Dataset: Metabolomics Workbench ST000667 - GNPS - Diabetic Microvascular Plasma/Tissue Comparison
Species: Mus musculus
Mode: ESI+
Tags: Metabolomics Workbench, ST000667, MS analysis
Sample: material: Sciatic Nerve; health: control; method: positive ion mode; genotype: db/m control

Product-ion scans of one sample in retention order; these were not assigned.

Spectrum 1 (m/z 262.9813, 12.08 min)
ms2 = [(64.9819, 0.03), (101.0091, 0.07), (101.9489, 0.04), (102.9699, 0.04), (104.9927, 0.65), (105.0273, 0.07), (116.9700, 0.23), (143.0536, 0.10), (180.9750, 0.07), (180.9865, 0.04), (195.0367, 0.28), (204.9423, 0.15), (220.9619, 0.09), (244.9361, 0.07), (262.9818, 1.00)]

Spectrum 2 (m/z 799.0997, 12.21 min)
ms2 = [(217.0176, 0.58), (411.0457, 1.00), (524.4765, 0.04), (587.0640, 0.04), (605.0743, 0.31), (799.0997, 0.15)]

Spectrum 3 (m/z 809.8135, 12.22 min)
ms2 = [(59.0626, 0.01), (510.4596, 0.01), (535.4684, 0.01), (535.5452, 0.01), (536.4743, 0.02), (536.5222, 0.01), (536.5488, 0.01), (538.4918, 0.03), (549.4837, 0.02), (550.4844, 0.02), (564.5093, 0.03), (616.1693, 0.01), (711.6139, 0.01), (791.6586, 0.01), (791.7034, 0.01), (809.8193, 1.00)]

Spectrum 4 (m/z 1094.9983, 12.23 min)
ms2 = [(571.4702, 0.03), (599.4985, 0.11), (795.7218, 0.03), (797.7325, 0.17), (799.7458, 0.05), (821.7456, 0.01), (823.7460, 0.03), (825.7672, 0.01), (1059.9628, 0.02), (1061.9408, 0.01), (1077.9668, 0.09), (1094.9963, 1.00)]

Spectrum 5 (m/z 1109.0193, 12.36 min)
ms2 = [(599.4996, 0.13), (809.7303, 0.02), (811.7477, 0.27), (813.7647, 0.02), (1091.9889, 0.10), (1109.0131, 1.00)]

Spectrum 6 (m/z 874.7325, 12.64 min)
ms2 = [(575.5011, 1.00), (576.5056, 0.06), (577.5167, 0.61), (601.5163, 0.68), (603.5294, 0.29), (689.6364, 0.33), (857.7537, 0.12)]

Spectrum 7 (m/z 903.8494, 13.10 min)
ms2 = [(601.5164, 0.06), (602.5204, 0.13), (603.5327, 0.50), (604.5358, 1.00), (605.5485, 0.07), (606.5498, 0.10), (886.7888, 0.07)]

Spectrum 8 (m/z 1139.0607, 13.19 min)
ms2 = [(601.5154, 0.14), (615.5309, 0.01), (825.7649, 0.01), (839.7793, 0.18), (841.7944, 0.15), (1122.0360, 0.04), (1139.0594, 1.00)]

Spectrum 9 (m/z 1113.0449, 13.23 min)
ms2 = [(575.5007, 0.08), (601.5159, 0.06), (603.5295, 0.03), (811.7444, 0.01), (813.7634, 0.16), (815.7833, 0.14), (839.7789, 0.07), (841.7918, 0.03), (1096.0260, 0.03), (1109.4598, 0.01), (1113.0439, 1.00)]

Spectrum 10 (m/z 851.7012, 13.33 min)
ms2 = [(549.4871, 0.01), (550.4875, 0.01), (551.5005, 0.05), (552.5039, 0.08), (577.5167, 0.11), (578.5194, 0.20), (579.5238, 0.01), (791.4536, 0.01), (816.6564, 0.01), (851.7046, 1.00)]

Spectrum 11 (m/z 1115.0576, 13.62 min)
ms2 = [(563.4990, 0.01), (577.5175, 0.11), (591.5297, 0.01), (603.5313, 0.02), (605.5470, 0.02), (813.7664, 0.03), (815.7805, 0.17), (827.7850, 0.01), (841.7969, 0.16), (843.8085, 0.02), (1098.0391, 0.01), (1115.0591, 1.00)]

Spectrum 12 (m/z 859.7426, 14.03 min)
ms2 = [(59.0635, 0.05), (195.0380, 0.02), (562.4942, 0.02), (574.4955, 0.02), (587.5103, 0.02), (588.4953, 0.02), (652.5524, 0.01), (673.5957, 0.02), (674.6174, 0.07), (719.4474, 0.01), (755.4711, 0.02), (764.4952, 0.02), (774.5301, 0.04), (796.5197, 0.02), (797.4720, 0.02), (799.4221, 0.02), (799.5504, 0.02), (859.7496, 1.00)]
